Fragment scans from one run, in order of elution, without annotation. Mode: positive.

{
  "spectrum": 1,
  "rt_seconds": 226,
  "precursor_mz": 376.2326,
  "Mz": [114.0672,136.0874,140.1031,187.0726,188.1288,189.1326,191.9905,193.1547,197.0309,201.1177,206.1408,217.1358,217.1592,224.1040,238.1435,245.1352,246.1865,247.1731,274.7721,306.1923,313.1427,318.1939,323.1849,339.1812,341.1991,358.2212,374.1982,376.2323],
  "i": [19.68,19.68,15.30,15.84,65.87,34.96,15.03,14.48,14.48,15.84,28.15,14.21,15.30,14.76,14.21,22.40,17.76,16.39,19.95,18.58,17.48,16.39,15.58,17.48,19.40,65.87,16.94,100.00]
}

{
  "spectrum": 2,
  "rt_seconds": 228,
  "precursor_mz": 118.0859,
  "Mz": [102.0489,118.0867],
  "i": [27.22,100.00]
}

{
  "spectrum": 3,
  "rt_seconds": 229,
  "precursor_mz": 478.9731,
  "Mz": [89.0580,107.0471,108.0571,129.0519,131.0514,133.0896,156.0634,189.1286,207.0584,240.1016,243.1546,258.1497,265.1078,271.1788,283.1659,284.1676,291.1423,302.1703,315.1302,329.0650,349.1819,409.1908,410.2048,427.2277,443.2214,477.1496,477.2451,477.2755],
  "i": [39.36,61.72,27.12,30.32,42.02,32.98,42.02,55.86,36.18,26.59,25.54,26.07,30.32,29.79,100.00,45.21,29.25,32.98,30.86,34.03,29.79,30.32,32.45,26.07,29.25,32.98,29.25,31.37]
}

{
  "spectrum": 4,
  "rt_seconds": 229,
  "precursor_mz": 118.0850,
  "Mz": [87.1750,105.9452,118.0856],
  "i": [17.04,2.69,100.00]
}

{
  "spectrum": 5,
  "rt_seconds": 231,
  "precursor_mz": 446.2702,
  "Mz": [105.0733,115.0886,125.0990,143.1074,165.0885,167.0688,169.0377,207.1386,223.1348,225.1110,227.1257,233.1541,245.1400,259.1281,268.2211,269.1759,276.1545,327.2682,343.0436,358.2228,376.2482,393.2916,395.2091,412.2666,413.2908,427.2648,431.2311,436.2198],
  "i": [59.81,70.61,50.98,54.88,51.95,48.05,64.70,51.95,61.77,52.93,100.00,66.65,60.79,61.77,67.63,52.93,65.67,57.86,62.74,54.88,61.77,55.86,49.02,53.91,49.02,65.67,52.93,55.86]
}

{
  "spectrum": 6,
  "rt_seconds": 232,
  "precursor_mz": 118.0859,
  "Mz": [104.7699,118.0861],
  "i": [12.24,100.00]
}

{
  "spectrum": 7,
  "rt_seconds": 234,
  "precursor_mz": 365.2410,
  "Mz": [99.0430,107.0859,115.9946,125.1034,140.1478,141.0883,144.0029,155.1088,181.1279,212.0599,227.0957,229.0802,235.0825,255.1720,287.1232,289.1512,305.2068,305.9904,306.2061,307.1460,307.2122,319.2868,323.0775,329.1985,331.2504,346.2321,347.1908,365.2394],
  "i": [40.92,38.62,41.65,37.89,50.76,50.00,59.82,37.13,43.94,29.54,38.62,49.24,40.15,30.31,40.15,45.44,100.00,34.83,66.67,40.92,55.29,43.18,37.13,50.76,40.92,30.31,34.83,73.46]
}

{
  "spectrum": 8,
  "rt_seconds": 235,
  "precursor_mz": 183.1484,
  "Mz": [84.9527,87.9023,97.9735,98.0503,100.0943,113.9631,116.9729,124.9900,125.0565,129.0474,131.9747,139.1142,141.9634,145.8913,151.0652,154.1225,156.1380,156.1581,157.1157,159.9726,160.9740,162.0072,165.0527,170.7945,177.9822,183.1469],
  "i": [28.96,27.64,39.48,10.96,17.54,26.32,26.32,23.24,16.22,28.08,36.84,28.08,22.36,25.00,29.39,11.40,100.00,28.08,10.96,11.84,28.96,20.18,23.68,9.21,23.24,81.59]
}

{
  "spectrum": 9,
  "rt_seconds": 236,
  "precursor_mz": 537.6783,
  "Mz": [89.0560,117.0934,133.0839,167.0379,177.1108,193.0910,217.0858,242.1544,319.1199,329.1840,331.1563,337.1011,351.1021,353.0941,367.2029,371.1754,413.1209,433.2643,434.1461,439.2433,477.1583,479.1950,504.2601,513.2547,517.3296,526.9915,533.6616,535.4035],
  "i": [33.94,43.04,100.00,42.43,28.49,35.77,30.91,41.82,27.88,35.16,41.82,32.13,38.18,41.21,31.52,29.10,34.55,35.16,30.91,27.88,32.74,36.35,30.91,33.94,29.10,35.77,37.57,34.55]
}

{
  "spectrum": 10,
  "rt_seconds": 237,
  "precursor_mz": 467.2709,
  "Mz": [107.0509,135.0781,139.0502,161.0925,167.1047,169.0996,177.1236,191.1814,213.0423,217.0185,235.0611,245.1395,251.1234,257.0935,305.1772,325.1639,349.1476,357.2075,366.1028,392.2040,409.2872,431.2225,447.2622,450.2594,451.4636,465.1328,465.2561,467.2694],
  "i": [29.88,26.64,26.10,29.88,33.69,36.40,26.64,38.04,33.69,25.54,36.96,39.14,27.71,25.00,23.91,23.91,28.27,27.71,34.79,30.98,23.91,25.00,25.54,25.54,23.91,29.35,63.57,100.00]
}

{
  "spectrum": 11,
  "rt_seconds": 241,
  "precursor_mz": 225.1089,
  "Mz": [87.0452,92.0697,115.9968,145.1168,163.0946,171.0753,200.9794,207.1329,209.1376,214.0883,225.1121],
  "i": [55.08,45.75,46.61,49.15,46.61,31.35,51.71,33.06,42.38,48.32,100.00]
}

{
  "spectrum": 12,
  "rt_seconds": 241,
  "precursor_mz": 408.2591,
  "Mz": [109.0596,111.0785,125.0958,129.0859,159.1205,167.0791,182.9653,203.1275,217.0450,217.1446,227.1348,229.1285,231.1292,232.1263,235.1009,245.1373,245.1582,246.1615,332.1194,346.2434,347.2226,355.2097,373.2205,388.2263,389.2046,391.2382,401.0566,406.2247],
  "i": [44.82,43.12,56.05,49.15,43.12,50.88,41.38,39.65,44.82,39.65,41.38,72.41,56.05,48.27,42.24,100.00,44.82,41.38,41.38,56.05,71.53,46.56,79.30,40.53,43.12,43.97,47.41,40.53]
}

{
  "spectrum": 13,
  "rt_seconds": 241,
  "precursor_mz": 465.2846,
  "Mz": [80.0527,99.0430,118.0915,124.0805,131.0674,135.0805,139.0509,173.1173,183.1266,188.1018,189.0901,203.0816,231.1218,251.1252,263.1695,302.9209,303.1562,347.0613,351.2402,367.2184,387.2047,391.1774,409.1307,429.2465,431.2298,437.2461,455.7953,461.8504],
  "i": [79.20,57.42,47.53,49.51,53.47,46.53,53.47,44.56,73.29,59.42,47.53,43.55,100.00,53.47,57.42,46.53,44.56,43.55,50.49,66.36,43.55,44.56,58.40,50.49,49.51,65.33,49.51,65.33]
}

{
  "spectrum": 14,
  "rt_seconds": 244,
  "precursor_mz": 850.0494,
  "Mz": [187.1082,207.0730,209.0791,232.9177,245.9356,247.0546,272.1163,276.0888,299.9374,301.1109,309.1426,314.1645,316.1974,337.1089,357.0954,381.2161,427.2653,498.0173,528.6959,575.1356,607.2123,651.2017,685.1757,703.4513,805.8068,807.9979,809.0065,850.0447],
  "i": [19.21,19.57,22.42,24.19,19.21,18.86,18.86,20.64,23.49,18.15,20.64,19.57,25.98,19.93,19.93,21.35,23.84,20.29,21.70,19.57,18.51,18.51,18.86,19.93,21.00,100.00,19.93,43.07]
}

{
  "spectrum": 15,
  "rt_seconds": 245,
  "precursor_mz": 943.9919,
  "Mz": [173.1148,195.1131,213.1268,252.0761,278.2101,313.1083,323.1958,328.1213,349.1906,357.1554,375.1581,398.1203,416.1209,443.2108,464.0750,477.2110,481.3149,507.1576,553.3441,575.4263,585.0175,615.1541,627.1339,785.2463,849.0851,861.4390,941.5435,943.9980],
  "i": [27.22,20.42,37.18,27.76,21.98,22.51,20.95,24.08,20.95,20.95,20.42,27.22,24.61,26.17,24.61,27.22,20.42,24.61,32.47,20.42,21.46,24.08,21.46,21.46,23.56,28.27,23.03,100.00]
}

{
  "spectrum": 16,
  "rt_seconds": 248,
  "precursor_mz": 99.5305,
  "Mz": [99.0529],
  "i": [100.00]
}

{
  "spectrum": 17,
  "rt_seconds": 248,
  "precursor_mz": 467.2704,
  "Mz": [85.0701,102.0670,117.0891,137.0958,139.0497,169.1204,184.0721,189.1147,200.1095,208.0724,217.0918,231.1218,256.1448,261.1771,279.1125,290.2206,329.2311,350.0118,385.2201,405.2957,413.2545,420.2142,431.2807,445.9224,448.3058,449.2744,450.2565,467.2701],
  "i": [43.48,48.56,47.09,42.04,43.48,42.04,37.67,39.14,47.09,44.92,47.83,39.84,42.75,37.67,56.54,38.40,40.58,37.67,39.84,36.96,39.84,46.39,55.81,40.58,48.56,37.67,41.31,100.00]
}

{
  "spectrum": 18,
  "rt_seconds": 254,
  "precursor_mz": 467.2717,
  "Mz": [97.0666,102.0710,139.1400,147.1161,165.0604,165.0885,181.1279,189.1639,205.1378,207.0985,207.1414,225.1020,249.2182,251.1204,279.1125,293.1267,331.9238,349.2089,410.2251,431.2022,432.2596,442.1523,449.2603,451.2358,452.3302,465.2423,465.3044,467.2733],
  "i": [29.17,23.14,31.03,27.78,25.93,24.54,26.86,29.17,22.22,21.77,30.10,25.00,23.61,29.17,27.78,28.25,19.91,27.32,20.84,25.46,21.30,22.22,19.91,20.37,22.22,33.33,21.30,100.00]
}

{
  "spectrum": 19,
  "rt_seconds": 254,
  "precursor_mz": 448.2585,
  "Mz": [89.0561,107.0490,119.0874,151.1141,161.0951,171.1035,210.0441,217.1533,227.1266,228.1275,229.1495,229.7638,243.1454,245.1508,263.0598,288.9857,291.1526,293.2152,309.1632,365.1983,375.1809,391.1381,409.7180,413.2122,414.2047,431.2242,433.2645,439.2810],
  "i": [31.32,45.34,39.99,45.34,31.32,37.99,34.67,56.69,89.99,32.01,30.66,36.67,39.33,54.69,31.32,34.01,38.67,35.33,32.67,32.67,43.99,40.67,37.99,100.00,37.33,55.32,37.33,39.33]
}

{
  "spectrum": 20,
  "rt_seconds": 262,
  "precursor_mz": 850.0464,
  "Mz": [161.0574,167.0715,167.1126,173.9869,191.0662,213.1151,234.0871,253.1946,285.1295,304.0777,309.0690,359.2208,363.0667,403.0858,451.9458,471.9837,481.1709,532.6431,634.1978,709.2785,713.6955,724.7365,731.9147,807.9984,809.0004,823.0641,829.4354,847.3132],
  "i": [24.21,34.25,25.56,23.74,22.38,21.46,22.83,30.13,33.79,23.74,21.46,22.38,26.03,27.86,32.42,27.39,29.22,27.39,28.76,26.49,26.93,22.38,22.38,100.00,34.69,27.86,29.22,25.56]
}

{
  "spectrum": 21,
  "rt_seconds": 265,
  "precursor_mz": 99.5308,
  "Mz": [80.9892,88.0217],
  "i": [100.00,42.38]
}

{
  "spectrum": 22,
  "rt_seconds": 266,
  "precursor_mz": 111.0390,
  "Mz": [87.0054,88.0198,99.0173,100.0327],
  "i": [63.48,43.26,50.98,100.00]
}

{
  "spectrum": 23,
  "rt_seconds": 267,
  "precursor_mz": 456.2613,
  "Mz": [125.0768,140.0702,147.0799,149.1290,155.0964,181.1065,183.0997,185.0876,188.1263,195.1546,213.1092,239.1225,241.1329,253.0995,254.8895,267.1138,283.1623,306.1958,307.1113,322.1386,323.2742,401.1880,402.2239,413.0484,415.0710,441.2331,441.2832,446.9052],
  "i": [19.03,24.34,17.26,23.01,45.58,23.01,18.58,16.37,39.82,25.66,17.70,100.00,25.66,18.58,19.91,19.03,21.24,30.54,19.47,20.35,19.47,21.68,23.45,20.80,22.57,18.14,25.22,19.03]
}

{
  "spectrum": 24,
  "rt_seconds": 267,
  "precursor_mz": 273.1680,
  "Mz": [93.0719,109.0845,110.0667,123.1191,134.1049,139.0720,145.1051,164.1167,185.0957,191.1046,195.1296,209.0714,209.1059,219.1352,220.2135,221.1526,233.1511,245.1414,246.1412,247.1481,257.2467,273.1693],
  "i": [63.09,13.51,60.35,44.14,42.33,33.33,53.17,49.56,36.04,45.95,40.55,50.44,51.37,41.43,50.44,32.42,18.02,93.70,38.75,26.12,32.42,100.00]
}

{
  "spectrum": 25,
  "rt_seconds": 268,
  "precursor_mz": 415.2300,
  "Mz": [97.1038,98.1035,108.0840,113.0947,129.0542,133.0985,140.0631,147.0847,167.1048,171.0961,187.0960,193.0911,193.1546,197.0894,227.1341,229.1374,235.0795,235.1008,237.1873,264.0570,283.1722,342.1679,355.2041,356.0589,380.2575,397.2616,401.2477,415.2292],
  "i": [21.36,28.64,31.08,23.79,21.36,30.10,22.81,34.96,23.79,23.79,27.66,21.85,22.81,32.52,32.03,31.08,22.33,23.79,18.44,25.24,31.54,19.42,25.73,21.36,20.87,21.85,25.73,100.00]
}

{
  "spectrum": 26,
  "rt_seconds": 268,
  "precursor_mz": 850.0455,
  "Mz": [111.0785,149.0610,157.1008,163.0742,167.0714,173.0937,234.9332,262.0419,271.1887,290.1629,323.0704,324.0896,378.0820,432.9128,443.1100,459.2309,517.2438,535.3301,559.3265,560.2249,562.1227,609.1530,623.2264,675.9749,806.4323,807.9965,815.7852,834.2796],
  "i": [40.14,33.57,40.14,35.77,35.77,35.77,33.57,51.07,35.77,34.30,46.00,41.60,40.14,38.70,40.87,37.23,45.26,40.14,35.03,43.07,48.90,48.90,37.23,35.03,37.96,100.00,37.23,44.53]
}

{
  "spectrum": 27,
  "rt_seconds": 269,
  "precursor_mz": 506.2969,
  "Mz": [111.0450,125.0975,149.0999,154.1275,168.1060,173.0388,177.0603,181.0450,181.1281,184.0721,191.1046,207.1415,209.1232,227.1236,245.1359,267.1511,283.1537,285.1293,301.1934,353.1541,379.1304,427.2361,451.2105,454.2412,469.2724,471.2576,472.2513,498.5005],
  "i": [62.89,36.35,40.16,52.29,40.16,35.60,47.73,44.70,38.65,39.40,61.38,38.65,40.16,39.40,57.57,44.70,65.14,35.60,41.67,46.97,43.95,46.97,41.67,43.19,40.92,100.00,37.89,45.46]
}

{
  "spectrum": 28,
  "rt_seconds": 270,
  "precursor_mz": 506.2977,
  "Mz": [114.0927,161.0952,163.0363,181.1226,190.1111,191.1349,209.1146,213.1702,221.1498,227.1278,245.1412,275.1546,283.1523,301.1643,314.7847,329.1699,332.1630,347.1814,390.2698,393.0473,397.0838,457.1545,471.2536,473.2801,491.2613,498.4917,503.3101,504.2560],
  "i": [60.30,43.65,48.41,50.78,41.26,51.61,41.26,43.65,49.19,100.00,65.09,38.89,85.69,42.07,50.00,42.85,37.30,53.17,42.85,38.89,61.91,43.65,72.22,46.83,42.85,37.30,50.00,40.48]
}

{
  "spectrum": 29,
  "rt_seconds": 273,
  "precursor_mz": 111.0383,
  "Mz": [74.9727,88.0232,97.0285,99.0173,100.0307],
  "i": [65.87,100.00,70.75,81.69,71.97]
}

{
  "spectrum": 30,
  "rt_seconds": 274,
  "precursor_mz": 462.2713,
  "Mz": [97.0999,161.0926,181.0450,188.1264,200.1432,223.0607,227.1318,239.1263,245.1427,260.1404,261.1289,262.0935,281.1321,285.9860,297.1293,301.2176,305.2435,318.2081,336.2186,379.2388,409.2635,413.2546,425.2580,427.2397,429.2396,443.2190,443.2692,460.2583],
  "i": [70.51,75.63,100.00,70.51,85.89,56.40,70.51,55.13,58.98,84.62,75.63,58.98,88.48,80.76,65.38,89.75,64.11,73.10,58.98,62.84,66.65,65.38,55.13,58.98,57.71,73.10,61.52,98.73]
}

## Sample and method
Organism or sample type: Homo sapiens
MS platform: maXis
Method: C18 positive ESI, maXis Q-TOF
Clinical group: healthy
Material: skin swab, Face
Time: week 5.5
Treatment: common beauty products applied
Dataset: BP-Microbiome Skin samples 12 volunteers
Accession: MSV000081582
